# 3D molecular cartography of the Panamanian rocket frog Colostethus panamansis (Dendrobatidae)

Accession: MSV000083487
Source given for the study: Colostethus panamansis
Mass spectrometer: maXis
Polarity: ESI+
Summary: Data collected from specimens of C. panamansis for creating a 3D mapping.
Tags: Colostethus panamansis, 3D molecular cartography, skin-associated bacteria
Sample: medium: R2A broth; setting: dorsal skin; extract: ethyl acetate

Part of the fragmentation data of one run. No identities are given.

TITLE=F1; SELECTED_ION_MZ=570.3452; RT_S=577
m/z	relative abundance
263.1756	100
360.2422	95
361.2442	21
264.1801	18
136.0799	11
183.1379	7
225.1549	6
126.0720	5
195.1393	5
308.2048	5
166.1089	3
120.0955	3
265.1800	3
362.2452	2
244.1669	2
211.1391	2
167.1387	2
314.2263	2
//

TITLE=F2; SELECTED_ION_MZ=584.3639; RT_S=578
m/z	relative abundance
229.1850	100
120.0976	28
183.1748	18
209.1196	17
376.2748	14
377.2766	14
181.1223	13
230.1886	12
263.1792	10
127.1022	9
217.1669	8
360.2417	8
245.1512	7
330.2663	7
326.2583	5
163.0998	5
220.1437	5
327.1823	5
//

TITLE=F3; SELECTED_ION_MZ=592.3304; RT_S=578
m/z	relative abundance
445.2667	100
348.1987	24
382.2285	22
446.2644	18
120.1000	14
245.1252	13
110.0831	12
447.2664	10
482.2674	9
209.1254	9
229.1918	9
247.1340	8
491.3000	8
211.1355	8
330.2350	8
349.2111	7
267.1685	7
375.2175	7
//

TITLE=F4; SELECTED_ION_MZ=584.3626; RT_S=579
m/z	relative abundance
229.1869	100
120.0959	23
183.1772	21
209.1222	20
360.2378	13
230.1427	11
558.0806	11
217.1585	11
181.1256	10
263.1759	10
197.1586	10
225.1532	9
293.1609	8
311.2281	8
377.2770	8
522.3242	8
376.2764	8
213.1168	8
//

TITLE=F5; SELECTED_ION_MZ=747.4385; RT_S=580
m/z	relative abundance
233.1608	100
261.1614	44
376.2380	31
469.3117	23
234.1662	20
392.2661	17
245.1258	11
183.1763	10
604.3996	9
372.2460	8
377.2498	8
201.1500	8
279.1723	7
326.2599	7
344.2424	7
470.3167	7
229.1885	7
263.1800	7
//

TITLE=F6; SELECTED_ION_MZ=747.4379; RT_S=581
m/z	relative abundance
233.1599	100
261.1598	50
376.2422	41
469.3138	17
234.1653	17
377.2432	14
279.1725	13
372.2460	12
604.3872	11
136.0929	11
245.1166	10
276.1032	10
229.1858	10
120.0981	10
183.1765	8
344.2361	8
262.1639	8
470.3187	8
//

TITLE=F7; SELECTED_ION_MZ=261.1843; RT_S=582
m/z	relative abundance
120.0971	100
188.1678	18
121.1025	15
216.1681	9
132.0990	8
105.0844	7
103.0683	6
113.0511	4
114.1081	4
129.0885	4
189.1751	3
217.1708	3
148.0990	3
118.0835	3
114.0576	3
170.1199	2
142.0811	2
143.1069	2
//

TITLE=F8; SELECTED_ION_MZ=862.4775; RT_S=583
m/z	relative abundance
263.1765	100
326.2164	60
372.2088	46
169.1582	30
471.2906	27
443.2927	25
600.3469	20
197.1562	19
264.1819	16
327.2217	13
588.3828	11
166.1105	11
373.2120	10
298.2168	9
472.2968	7
136.0801	6
374.2190	6
209.1216	6
//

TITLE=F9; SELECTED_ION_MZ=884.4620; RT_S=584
m/z	relative abundance
737.4239	100
136.0813	85
523.2342	68
229.1843	62
620.3264	58
594.3493	56
882.5144	55
491.3418	55
457.2290	54
263.1748	53
286.2091	50
286.1846	49
312.2433	49
261.8449	49
182.0862	48
450.2428	48
294.1505	48
326.2120	48
//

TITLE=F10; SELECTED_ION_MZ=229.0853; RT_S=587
m/z	relative abundance
212.0681	100
158.0508	30
108.0617	11
213.0703	7
214.0625	5
186.0866	5
131.0329	5
155.0831	4
166.0713	3
171.0907	3
138.0802	3
95.1126	3
112.1268	3
129.0883	3
123.0979	3
120.0963	3
210.1064	3
165.0346	2
//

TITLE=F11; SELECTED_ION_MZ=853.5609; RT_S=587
m/z	relative abundance
183.1753	100
413.2405	96
385.2423	84
623.4070	76
595.4103	61
266.1523	57
211.1729	48
510.3079	47
441.3732	45
324.2742	30
414.2449	28
482.3060	21
736.5171	21
386.2453	20
511.3117	16
596.4100	15
624.4012	13
267.1561	13
//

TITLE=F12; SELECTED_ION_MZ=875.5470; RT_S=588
m/z	relative abundance
136.0770	100
776.5142	86
596.2128	59
197.1534	58
173.1183	41
584.3689	40
471.3076	40
371.2169	40
473.3541	39
148.0772	38
257.1434	38
574.1958	38
394.2072	37
553.4236	36
457.3261	35
404.2021	34
211.1734	34
243.1660	34
//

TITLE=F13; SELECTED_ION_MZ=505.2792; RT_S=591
m/z	relative abundance
211.1383	100
141.1218	29
120.0992	24
102.0706	22
444.4159	20
279.2104	14
231.1440	12
166.1096	12
212.1444	11
277.1593	10
290.1474	9
187.1173	8
170.0810	7
169.1183	7
229.1870	7
293.1444	7
301.1789	7
98.0734	7
//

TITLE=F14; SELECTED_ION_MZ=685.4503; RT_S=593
m/z	relative abundance
622.1227	100
572.3907	58
360.2410	54
229.1880	53
361.2557	45
263.1744	41
383.2523	41
229.1460	40
383.2080	39
425.2668	39
683.3996	37
211.1355	33
572.4984	32
284.1404	31
120.0976	30
573.3825	28
136.0953	28
225.1330	28
//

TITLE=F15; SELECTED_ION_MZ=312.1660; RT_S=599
m/z	relative abundance
295.1502	100
156.1014	46
188.0974	34
146.0791	25
189.0948	14
197.0730	13
223.1280	12
223.1533	11
194.1216	11
296.1341	11
105.0484	11
195.1348	11
169.0987	10
166.1041	10
174.1651	10
222.1214	9
251.1656	9
197.1438	8
//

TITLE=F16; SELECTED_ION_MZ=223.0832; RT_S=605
m/z	relative abundance
207.0613	100
191.0302	88
209.0363	33
176.0974	30
176.0554	29
121.0814	24
151.0433	24
136.0825	24
179.1405	24
111.0707	23
193.0168	23
207.1076	23
107.0639	22
121.1035	22
180.1258	21
198.9871	21
123.0761	20
120.0951	20
//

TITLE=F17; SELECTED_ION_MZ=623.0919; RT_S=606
m/z	relative abundance
540.0892	100
478.0627	40
558.1000	34
394.0327	26
456.0556	22
476.0672	22
416.0338	17
414.0389	14
541.0920	14
332.0029	12
458.0543	9
289.9901	9
352.0098	8
290.9684	7
287.9915	7
479.0631	6
330.0050	6
333.9987	6
//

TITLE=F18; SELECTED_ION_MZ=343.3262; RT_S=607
m/z	relative abundance
240.2665	100
241.2693	24
211.1402	20
141.1215	17
183.2043	6
186.1035	5
114.0563	4
105.0447	4
184.1017	4
142.1145	4
113.1241	3
196.1563	3
190.1581	3
147.1441	3
105.0891	3
108.0570	3
168.1647	3
129.0990	3
//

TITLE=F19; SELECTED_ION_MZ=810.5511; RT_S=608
m/z	relative abundance
229.1863	100
469.3120	47
183.1744	30
211.1733	22
554.4097	21
372.2463	18
582.4112	16
439.3611	14
184.1818	14
381.2827	11
285.1710	10
470.3235	10
230.1824	9
268.1622	8
549.2570	8
286.1820	7
136.0952	7
792.4413	7
//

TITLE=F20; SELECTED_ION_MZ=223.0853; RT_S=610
m/z	relative abundance
209.0385	100
137.0939	75
181.1595	45
207.0587	33
183.1029	30
165.0944	27
177.1637	24
208.0662	23
191.0272	23
96.0594	22
117.0739	19
146.1253	19
192.0225	19
122.0813	18
138.1048	18
111.1119	18
170.0623	18
134.0768	17
//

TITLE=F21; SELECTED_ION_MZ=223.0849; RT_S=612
m/z	relative abundance
179.1441	100
137.0910	96
209.0432	94
191.0283	89
207.0648	75
139.1028	63
181.1610	36
95.0732	36
132.1023	36
116.9926	32
121.0786	31
159.1647	30
154.9684	30
176.0962	29
122.0893	28
183.1040	28
125.9841	28
165.0120	26
//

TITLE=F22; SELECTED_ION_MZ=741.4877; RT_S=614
m/z	relative abundance
283.1497	100
380.2183	84
255.1487	48
381.2203	22
284.1545	19
417.2008	19
493.3170	19
302.1568	13
245.1325	11
465.3053	9
256.1527	9
368.2005	9
227.1504	8
330.1129	8
494.3250	8
229.1911	8
603.6062	7
606.4206	7
//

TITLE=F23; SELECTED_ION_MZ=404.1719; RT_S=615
m/z	relative abundance
136.0826	100
98.9979	12
283.3004	10
97.0444	6
165.0220	6
137.0174	5
130.0706	4
171.0466	4
176.0484	4
185.0513	4
137.0834	4
304.2785	4
196.1662	3
201.1539	3
253.1184	3
124.0596	3
179.0796	3
302.1276	3
//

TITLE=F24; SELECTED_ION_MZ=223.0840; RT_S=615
m/z	relative abundance
207.0651	100
209.0384	80
191.0292	76
206.1237	33
169.0603	32
132.1588	26
208.0584	26
139.1105	25
118.0592	24
178.1103	22
121.1132	22
181.1586	22
179.1566	21
163.1022	21
171.0348	20
145.0959	19
176.0389	19
197.0201	19
//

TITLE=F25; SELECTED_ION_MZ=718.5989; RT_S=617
m/z	relative abundance
577.6047	100
575.5901	52
578.6111	37
576.5934	25
579.6103	16
265.2866	15
121.1192	11
577.5432	10
330.1048	10
95.1031	8
515.2501	8
189.1201	8
339.3329	7
539.2181	7
381.2245	7
308.3410	7
536.3749	7
185.1104	6
//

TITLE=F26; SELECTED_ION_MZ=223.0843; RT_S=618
m/z	relative abundance
209.0386	100
191.0299	80
207.0621	70
211.0295	25
208.0587	24
179.1429	23
169.0605	23
176.1000	20
196.9969	17
181.0001	16
162.9942	16
165.0816	15
198.9833	15
165.0527	14
153.1834	14
154.0992	13
161.1207	13
179.0238	13
//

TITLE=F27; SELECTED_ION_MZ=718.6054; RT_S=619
m/z	relative abundance
577.6032	100
575.5912	54
576.6007	34
578.5989	25
135.1391	14
265.2883	13
209.1481	11
237.2597	10
313.3307	9
136.0838	9
308.3515	8
369.1538	7
579.6075	7
239.2756	7
282.3246	7
123.1357	7
436.3326	7
343.2090	6
//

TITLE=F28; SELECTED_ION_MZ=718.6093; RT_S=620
m/z	relative abundance
577.6078	100
575.5878	62
578.6097	57
576.6013	23
308.3435	14
579.6312	12
107.0993	9
286.1888	9
265.2900	8
551.3445	8
330.1117	8
287.1791	7
470.2755	7
533.3569	6
120.0965	6
239.2728	6
170.0865	6
227.1362	6
//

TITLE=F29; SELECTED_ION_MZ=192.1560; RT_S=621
m/z	relative abundance
119.0671	100
120.0715	21
107.0624	16
131.0946	9
167.0460	9
109.0973	7
119.0953	6
174.1310	6
144.0713	5
103.0744	5
118.8775	5
150.0487	5
101.0708	5
189.0160	5
95.1018	5
121.0151	4
118.0831	4
133.1241	4
//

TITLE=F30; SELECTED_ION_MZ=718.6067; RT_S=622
m/z	relative abundance
577.6039	100
575.5863	42
578.6118	19
576.5948	11
579.6137	10
265.2954	10
95.1044	9
135.1387	7
231.0867	5
330.1109	5
369.2682	4
151.1752	4
313.3180	4
349.1463	4
388.2044	4
149.1637	4
247.2819	4
341.1921	4
//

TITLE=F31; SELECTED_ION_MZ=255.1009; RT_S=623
m/z	relative abundance
227.1160	100
181.1033	71
209.1026	31
154.0897	9
182.1039	9
228.1199	9
210.1040	7
214.1557	4
182.0853	4
143.0965	3
144.1246	3
145.1248	3
96.0947	3
229.1275	3
155.0936	3
167.1465	3
97.0117	2
192.0898	2
//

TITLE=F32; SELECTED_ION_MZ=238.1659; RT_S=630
m/z	relative abundance
178.1500	100
136.1322	47
109.0797	22
148.0973	20
179.1492	17
108.0956	12
149.1033	11
119.1038	9
123.0603	7
185.0698	7
95.0611	6
162.1155	5
137.1356	5
147.0627	5
121.0828	5
137.1165	5
213.0965	5
125.0896	5
//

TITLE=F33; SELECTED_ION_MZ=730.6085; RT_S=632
m/z	relative abundance
589.6078	100
590.6087	44
591.6183	14
244.1711	11
294.3136	7
149.1514	7
455.2507	6
295.1418	6
169.1211	6
490.3316	5
168.0343	5
238.1201	5
357.2381	5
123.0917	5
142.9680	5
307.1883	5
330.1118	5
259.1499	5
//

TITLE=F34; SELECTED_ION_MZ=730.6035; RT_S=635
m/z	relative abundance
589.6086	100
590.6118	43
591.6153	16
159.1162	10
330.1020	9
571.3627	9
728.5339	8
137.1507	8
409.3002	8
727.5303	8
574.8149	7
293.2150	7
230.1781	6
161.1323	6
130.0813	6
415.2719	6
155.0991	6
186.8012	6
//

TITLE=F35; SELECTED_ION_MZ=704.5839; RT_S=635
m/z	relative abundance
563.5882	100
564.5945	38
239.2822	12
222.1544	8
313.3168	8
400.2543	7
121.1186	7
325.3145	7
223.1279	7
662.4582	6
461.2960	6
295.2253	6
411.2392	6
162.1204	6
653.3328	6
565.5884	6
135.1320	6
325.2284	6
//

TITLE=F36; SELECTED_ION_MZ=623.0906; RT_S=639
m/z	relative abundance
540.0894	100
478.0642	36
558.1044	31
476.0677	23
394.0310	22
456.0574	21
414.0396	19
332.0048	17
416.0359	13
541.0889	11
352.0158	7
458.0569	6
287.9903	6
269.9789	6
290.9707	5
289.9875	5
479.0544	5
374.0258	5
//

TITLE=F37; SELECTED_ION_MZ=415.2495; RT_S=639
m/z	relative abundance
119.1027	100
135.1036	28
156.1212	12
107.1009	10
117.0871	9
381.3522	9
160.0859	8
206.1512	8
109.1199	8
287.1401	8
257.1928	8
336.2712	8
413.2826	7
108.1061	7
377.1670	7
159.0054	6
183.1793	6
103.0706	6
//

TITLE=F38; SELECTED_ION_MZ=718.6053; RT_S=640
m/z	relative abundance
577.6085	100
578.6072	44
575.5933	42
576.5960	20
339.3416	9
313.3272	8
579.6140	7
265.2943	7
137.1526	5
239.2765	5
121.1175	5
308.3354	4
149.1542	4
437.2551	4
237.2575	4
365.2763	3
123.1342	3
311.3014	3
//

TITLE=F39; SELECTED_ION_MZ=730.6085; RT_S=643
m/z	relative abundance
589.6102	100
590.6199	22
591.6144	13
135.1401	7
163.1770	5
295.1450	5
111.1381	5
265.3003	5
367.2291	5
403.3152	5
325.3053	4
136.0940	4
252.2755	4
377.2550	4
149.1556	4
727.5576	4
189.1145	4
593.9556	4
//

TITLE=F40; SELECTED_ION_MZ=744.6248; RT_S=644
m/z	relative abundance
603.6270	100
604.6296	41
605.6376	24
265.2920	13
245.1182	10
308.3444	8
286.1869	8
167.0997	6
163.1767	6
498.2762	6
321.3409	6
340.3740	6
109.1188	5
606.6448	5
110.1206	5
164.9554	5
248.1538	5
339.3492	5
//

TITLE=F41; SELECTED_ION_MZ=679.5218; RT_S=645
m/z	relative abundance
677.5494	100
591.3779	69
676.4116	66
337.2945	57
519.3009	55
360.2456	49
160.1372	49
383.2404	48
354.2815	46
470.2924	45
209.1097	44
677.3992	43
264.1453	43
155.1650	42
245.1751	42
279.1416	42
359.2761	41
365.1820	40
//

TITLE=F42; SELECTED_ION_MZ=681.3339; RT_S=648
m/z	relative abundance
635.3613	100
591.3762	82
679.5712	80
277.2524	43
365.2012	40
593.3687	31
129.1235	30
244.1413	30
338.1465	30
622.1305	29
281.1659	29
111.0309	29
243.1667	28
250.1171	28
636.3810	27
537.5828	27
329.1987	27
351.2723	26
//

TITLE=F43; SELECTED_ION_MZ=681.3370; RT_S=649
m/z	relative abundance
591.3747	100
679.5697	60
244.1673	48
592.3754	47
635.3675	37
137.0823	34
142.0735	30
169.1668	30
351.3030	30
374.1440	30
302.2490	26
367.2769	25
545.3546	25
291.9987	24
337.2927	24
625.2131	24
290.1269	24
291.2259	23
//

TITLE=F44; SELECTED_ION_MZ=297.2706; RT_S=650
m/z	relative abundance
283.0764	100
265.0590	58
284.0755	50
225.0800	50
281.0945	48
267.0450	47
227.0766	24
207.0665	24
249.0361	22
281.2932	20
268.0388	18
295.2331	17
282.3358	15
285.0672	15
150.1299	13
269.0401	13
282.0999	13
231.0957	12
//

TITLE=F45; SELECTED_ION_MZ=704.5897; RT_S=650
m/z	relative abundance
563.5941	100
564.5927	38
565.5967	11
313.3330	9
97.1197	7
239.2740	6
233.2605	6
294.3256	6
109.1127	5
417.2525	5
149.1524	5
563.5203	5
437.2230	4
171.1115	4
325.3298	4
229.1871	4
95.1025	4
121.1161	4
//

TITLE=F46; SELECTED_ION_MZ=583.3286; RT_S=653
m/z	relative abundance
289.2694	100
169.1697	73
97.0783	72
181.1219	70
207.1071	70
134.0972	69
186.9706	69
293.2597	69
153.0739	67
208.1395	67
249.0657	66
236.9951	65
383.1961	65
390.2375	65
287.3216	64
305.3068	64
352.1212	64
395.0894	64
//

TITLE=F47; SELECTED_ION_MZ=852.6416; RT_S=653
m/z	relative abundance
549.5804	100
550.5793	49
220.0645	21
149.1559	11
237.2551	9
523.2977	8
338.0891	7
188.1180	7
95.1042	7
275.1062	7
752.6363	7
326.2701	6
304.1198	6
527.3270	6
398.2196	6
137.0902	6
193.1327	6
551.5778	6
//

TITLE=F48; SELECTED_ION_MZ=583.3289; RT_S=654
m/z	relative abundance
558.1016	100
245.1362	75
263.1546	54
297.2221	43
257.1789	35
171.1430	33
118.1087	31
156.0925	31
375.0841	31
141.1215	31
282.0751	30
149.0271	29
220.1894	29
423.3046	29
217.1947	28
470.2191	28
242.1258	28
287.1258	27
//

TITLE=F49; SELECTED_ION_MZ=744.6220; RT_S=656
m/z	relative abundance
603.6320	100
604.6328	42
605.6409	13
265.2923	13
149.1588	11
135.1390	9
308.3543	6
165.1895	5
321.3354	5
742.3862	5
109.1185	5
339.3363	4
603.5157	4
171.0929	4
266.2978	4
247.2841	4
666.3616	4
121.1193	4
//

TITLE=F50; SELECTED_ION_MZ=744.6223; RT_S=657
m/z	relative abundance
603.6337	100
604.6346	52
605.6356	21
339.3470	12
265.2966	12
308.3407	9
121.1175	5
164.0341	5
606.6487	5
741.4463	5
607.6570	4
371.2414	4
135.1464	3
161.0157	3
461.2712	3
412.2404	3
120.9911	3
340.3457	3
//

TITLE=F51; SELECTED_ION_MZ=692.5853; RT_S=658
m/z	relative abundance
551.5936	100
549.5759	52
552.5974	37
550.5818	34
282.3230	21
239.2745	20
343.1703	11
95.0995	11
162.0806	11
249.1467	11
468.3794	10
283.3246	9
140.0896	9
381.2502	9
553.6053	9
237.2533	9
349.2521	9
211.2445	8
//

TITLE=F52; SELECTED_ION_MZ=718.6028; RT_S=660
m/z	relative abundance
577.6113	100
578.6177	44
575.5963	34
576.6006	15
579.6251	11
265.2941	7
95.1024	6
109.1179	5
97.1186	4
308.3431	4
339.3428	4
239.2772	4
135.1377	4
237.2596	4
313.3268	4
247.2829	4
149.1548	3
123.1368	3
//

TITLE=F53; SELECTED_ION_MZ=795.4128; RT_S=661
m/z	relative abundance
749.4692	100
705.4606	78
365.1288	59
235.2051	54
346.1356	47
193.0845	47
219.1231	46
395.1196	45
437.2787	45
678.4728	43
184.0706	41
245.1089	41
351.2256	41
269.0380	41
423.2961	41
506.2109	41
613.3154	41
750.4763	41
//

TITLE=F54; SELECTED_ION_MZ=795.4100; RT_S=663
m/z	relative abundance
705.4707	100
749.4414	70
353.2421	57
451.2378	53
355.1290	51
705.4323	48
115.0919	47
239.1380	46
196.0268	46
659.4447	45
123.0955	45
316.2405	45
318.2160	45
420.2636	45
437.0980	45
706.4608	44
792.5063	44
364.2795	43
//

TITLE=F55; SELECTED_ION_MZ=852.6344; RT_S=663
m/z	relative abundance
549.5740	100
550.5801	47
551.5934	19
220.0731	13
188.1202	13
379.2610	8
768.6389	7
237.2508	7
521.3959	5
253.1099	5
850.4698	5
424.1965	5
516.3586	5
533.2718	5
818.3456	5
360.2215	5
553.2859	5
366.1535	5
//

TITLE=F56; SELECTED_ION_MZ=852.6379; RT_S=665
m/z	relative abundance
549.5779	100
550.5817	41
188.1235	11
551.5887	8
355.1250	8
220.0739	6
206.1427	6
238.2662	5
457.7372	5
286.1157	5
219.2431	5
850.4724	4
250.0896	4
238.0891	4
304.1170	4
237.2559	4
834.6584	4
407.7951	4
//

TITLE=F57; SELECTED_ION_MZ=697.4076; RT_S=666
m/z	relative abundance
367.2224	100
552.6018	75
551.5891	61
229.1605	58
279.2122	44
365.2122	44
695.5584	42
266.1463	40
437.2646	40
283.2463	38
308.1866	38
339.1883	38
212.1716	38
228.1299	37
351.2954	37
695.4605	35
244.1803	35
282.0618	35
//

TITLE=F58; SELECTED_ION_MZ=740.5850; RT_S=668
m/z	relative abundance
603.6321	100
164.0382	20
599.5919	19
697.5916	17
265.2948	16
604.6299	14
577.6133	14
120.9861	12
695.5831	9
578.6281	8
597.5743	8
575.5877	7
426.2188	7
339.3033	7
600.6055	6
693.4548	6
406.2490	6
737.5649	6
//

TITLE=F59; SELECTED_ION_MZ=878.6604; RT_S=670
m/z	relative abundance
575.5970	100
576.6033	39
577.6061	24
794.6511	16
220.0700	13
578.6190	10
237.2622	9
188.1163	9
795.6846	7
163.1781	7
875.4866	6
250.1310	6
760.4610	6
357.1673	6
286.1177	6
317.1451	5
291.0929	5
230.1172	5
//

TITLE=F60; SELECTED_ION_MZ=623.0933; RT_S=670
m/z	relative abundance
540.0927	100
478.0663	37
558.1067	32
394.0354	26
456.0598	23
476.0731	23
414.0422	20
332.0096	15
541.0965	11
352.0179	11
416.0374	11
458.0553	7
289.9889	7
559.1134	7
396.0314	6
330.0095	6
334.0042	6
287.9885	6
//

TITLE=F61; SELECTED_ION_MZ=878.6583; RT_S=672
m/z	relative abundance
575.5950	100
576.5989	43
577.6082	19
304.1269	12
220.0674	11
578.6114	8
860.6968	6
140.0946	5
237.2585	5
152.0969	5
479.3294	5
135.1431	5
401.2654	5
456.2925	5
381.3642	4
876.4484	4
181.1252	4
508.2823	4
//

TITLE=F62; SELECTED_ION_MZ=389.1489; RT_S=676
m/z	relative abundance
225.0782	100
299.1089	34
223.0994	26
227.0540	23
226.0758	23
281.0959	18
227.0762	17
167.0827	16
301.1101	14
207.0636	10
228.0630	8
241.1901	8
209.1656	8
130.0840	8
286.0581	7
224.1003	7
183.0896	6
101.0859	6
//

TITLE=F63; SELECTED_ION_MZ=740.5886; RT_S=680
m/z	relative abundance
603.6331	100
164.0347	51
599.6008	27
697.5934	23
577.6115	16
265.2975	16
597.5916	13
578.6094	13
120.9856	11
698.6049	11
308.3487	10
113.1139	8
604.6312	7
441.3159	7
445.3329	7
107.1035	7
339.3413	7
600.6022	7
//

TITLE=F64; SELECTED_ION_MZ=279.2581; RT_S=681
m/z	relative abundance
149.0478	100
150.0518	15
121.0478	11
95.0601	8
117.0898	8
132.0262	7
118.0831	7
186.1001	7
186.1183	7
167.0571	6
237.1049	6
251.1159	6
224.1489	6
238.2605	6
263.2815	6
135.1023	6
120.1035	6
221.1787	6
//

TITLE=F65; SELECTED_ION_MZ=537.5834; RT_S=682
m/z	relative abundance
282.3241	100
283.3296	28
281.3449	20
299.3535	19
461.3610	13
485.3815	12
114.1103	10
136.0834	10
283.0831	9
491.2153	9
145.0647	8
223.0963	8
278.2034	8
189.1098	8
426.2394	8
123.1375	8
422.3679	8
223.1310	8
//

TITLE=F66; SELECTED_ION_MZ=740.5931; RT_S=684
m/z	relative abundance
603.6341	100
164.0343	41
599.5954	28
577.6127	21
697.5930	18
120.9836	14
578.6155	13
347.3125	9
601.5887	9
265.3001	8
313.1644	7
737.6301	7
259.1510	6
600.6008	6
177.1945	6
695.5703	6
575.5818	6
348.3109	6
//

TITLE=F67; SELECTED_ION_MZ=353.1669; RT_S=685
m/z	relative abundance
175.1150	100
189.1316	28
147.1151	24
159.1175	22
309.1951	20
173.1340	20
176.1154	19
291.1854	10
199.1529	10
217.1330	9
149.1273	8
174.1394	7
197.1365	7
160.1186	7
317.1668	6
184.1304	6
191.1042	6
161.1317	5
//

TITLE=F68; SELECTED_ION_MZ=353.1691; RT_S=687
m/z	relative abundance
175.1155	100
309.1934	22
159.1199	16
173.1388	16
189.1292	14
176.1189	11
147.1143	11
335.1713	7
147.0867	6
310.2003	6
171.1247	5
201.0984	5
203.1089	5
263.1245	5
177.1163	5
131.1080	5
155.1706	5
291.1829	5
//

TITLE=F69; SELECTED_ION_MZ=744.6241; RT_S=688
m/z	relative abundance
603.6327	100
604.6351	40
605.6440	17
265.2936	14
339.3410	8
95.1021	5
164.0341	5
340.3451	5
266.2923	5
606.6450	4
121.1188	4
308.3412	4
741.6544	4
135.1366	4
111.1328	4
149.1566	4
97.1176	4
109.1166	3
//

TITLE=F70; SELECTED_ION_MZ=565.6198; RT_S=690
m/z	relative abundance
282.3251	100
310.3605	70
327.3862	20
283.3313	18
281.3347	14
299.3533	14
328.4030	14
311.3703	13
562.3917	12
346.1915	12
211.1755	11
257.1905	10
381.1898	10
521.2853	10
273.1711	9
265.1602	9
322.3610	9
448.2739	9
//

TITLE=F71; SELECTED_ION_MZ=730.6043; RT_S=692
m/z	relative abundance
589.6152	100
590.6190	46
591.6046	13
294.3251	12
265.2964	10
135.1395	5
123.1370	5
339.3400	4
149.1593	3
121.1216	3
97.1161	3
308.3449	3
727.5857	3
592.6305	2
163.1762	2
247.2845	2
325.3273	2
109.1192	2
//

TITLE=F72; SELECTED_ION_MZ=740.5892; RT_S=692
m/z	relative abundance
603.6287	100
599.5975	35
164.0338	32
120.9844	28
697.5870	18
577.6115	17
600.5966	16
698.5933	14
601.6135	9
149.1557	9
578.6249	8
211.1214	8
575.5950	7
441.3046	7
601.5698	7
738.5419	7
347.3135	6
331.1910	6
//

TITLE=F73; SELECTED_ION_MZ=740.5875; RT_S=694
m/z	relative abundance
603.6287	100
164.0343	40
577.6140	25
599.5981	25
120.9844	17
578.6058	13
265.2923	11
697.5930	11
308.3456	9
601.5808	8
600.5984	7
347.3191	7
146.0201	6
737.6342	6
698.5989	5
604.6277	5
602.5942	5
737.3885	5
//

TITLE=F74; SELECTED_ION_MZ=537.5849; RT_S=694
m/z	relative abundance
282.3244	100
281.3382	24
283.3284	19
299.3543	18
256.3024	17
311.3495	15
300.3531	9
284.3389	7
461.3452	5
213.1539	5
118.1048	5
237.1517	4
161.0501	4
149.0764	4
284.0813	4
405.3429	4
241.2589	4
357.1966	4
//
